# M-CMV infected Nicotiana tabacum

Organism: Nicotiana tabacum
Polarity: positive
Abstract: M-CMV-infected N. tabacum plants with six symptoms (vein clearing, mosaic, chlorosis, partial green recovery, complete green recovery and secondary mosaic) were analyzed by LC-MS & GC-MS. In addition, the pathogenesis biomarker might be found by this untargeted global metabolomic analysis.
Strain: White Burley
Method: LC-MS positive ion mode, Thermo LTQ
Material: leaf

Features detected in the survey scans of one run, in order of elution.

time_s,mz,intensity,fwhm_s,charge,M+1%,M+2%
96,257.2,3.6e4,2,-,-,-
96,440.5,1.1e4,7,-,-,-
97,322.3,3.1e4,2,-,-,-
97,162.1,2.4e4,7,-,-,-
97,474.4,4.6e4,2,1,30,-
97,240.2,3.6e4,2,-,-,-
97,203.1,2.6e4,6,-,-,-
97,328.2,2.3e4,2,-,-,-
97,365.9,1.8e4,1,-,-,-
97,333.2,1.2e4,3,-,-,-
97,224.2,1.2e4,8,-,-,-
98,303.4,1.8e4,4,-,-,-
98,308.1,1.0e4,2,-,-,-
99,262.2,2.1e4,2,-,-,-
99,226.2,1.1e4,5,-,-,-
99,230.1,2.0e4,2,-,-,-
99,221.2,2.1e4,2,-,-,-
99,220.2,1.6e4,2,-,-,-
99,267.3,1.4e4,2,-,-,-
99,268.2,1.3e4,2,-,-,-
99,191.1,1.2e4,7,-,-,-
99,364.2,1.1e4,3,-,-,-
100,261.1,1.1e4,3,-,-,-
100,366.1,5.5e4,4,-,-,-
100,371.2,3.0e4,2,-,-,-
100,458.2,1.2e4,2,-,-,-
101,320.1,5.7e4,2,1,23,-
101,211.0,4.6e4,2,-,-,-
101,275.2,1.6e4,2,-,-,-
101,459.0,1.3e4,2,1,26,-
101,390.2,1.2e4,2,-,-,-
101,100.0,3.9e4,2,-,-,-
101,238.1,2.8e4,4,-,-,-
101,213.0,2.0e4,3,-,-,-
101,456.9,1.7e4,2,-,-,-
101,374.2,1.2e4,5,-,-,-
101,294.2,1.1e4,7,-,-,-
101,233.2,1.1e4,7,-,-,-
101,381.1,1.1e4,2,-,-,-
102,333.2,1.3e4,2,-,-,-
102,367.2,1.2e4,4,-,-,-
102,252.1,1.0e4,3,-,-,-
102,234.1,2.2e4,4,-,-,-
102,284.2,2.2e4,2,-,-,-
102,326.3,1.7e4,2,-,-,-
102,365.6,1.7e4,4,-,-,-
103,494.6,2.0e4,1,1,15,-
103,177.1,1.1e4,3,-,-,-
103,168.1,5.7e4,2,-,-,-
103,317.3,1.3e4,4,-,-,-
104,358.2,1.1e4,2,-,-,-
104,320.2,2.1e4,2,-,-,-
104,134.1,1.5e4,11,-,-,-
104,372.2,1.4e4,3,-,-,-
104,538.3,1.1e4,3,1,27,-
104,325.2,1.0e4,3,-,-,-
105,443.3,4.5e4,2,1,16,-
105,383.2,3.5e4,1,1,21,-
105,243.3,3.0e4,2,-,-,-
105,335.3,2.0e4,2,-,-,-
105,330.1,1.3e4,2,-,-,-
105,400.3,1.3e4,3,-,-,-
105,485.6,1.2e4,2,1,27,-
105,444.3,1.1e4,2,-,-,-
105,392.2,3.6e4,2,1,21,-
106,287.2,5.0e4,3,1,21,-
106,321.2,1.9e4,2,-,-,-
106,352.2,1.4e4,3,-,-,-
106,286.3,4.2e4,3,-,-,-
106,262.1,2.6e4,2,-,-,-
107,275.3,4.9e4,2,1,14,-
107,128.1,2.6e4,2,-,-,-
107,526.9,2.0e4,2,1,34,-
107,308.3,2.0e4,3,-,-,-
107,373.2,1.6e4,4,-,-,-
107,306.2,1.2e4,3,-,-,-
107,114.0,3.2e4,2,-,-,-
107,455.5,1.1e4,2,-,-,-
107,310.1,1.1e4,10,-,-,-
108,237.0,4.7e4,3,-,-,-
108,236.3,1.6e4,3,-,-,-
108,281.2,1.4e4,3,-,-,-
108,318.2,1.1e4,3,-,-,-
109,307.2,1.4e4,3,-,-,-
109,462.2,1.3e4,2,-,-,-
109,242.2,4.4e4,3,-,-,-
109,190.1,2.1e4,3,-,-,-
109,335.3,1.8e4,2,1,36,-
109,319.1,1.5e4,3,-,-,-
109,492.2,1.3e4,4,-,-,-
110,464.4,2.0e4,2,1,22,-
110,219.2,1.3e4,2,-,-,-
110,627.6,1.2e4,2,1,27,-
110,324.2,1.1e4,6,-,-,-
111,374.3,4.9e4,2,1,20,-
111,201.0,2.3e4,6,-,-,-
111,301.3,1.4e4,12,-,-,-
111,103.1,1.3e4,59,-,-,-
111,322.3,2.5e4,3,-,-,-
111,369.3,1.9e4,3,-,-,-
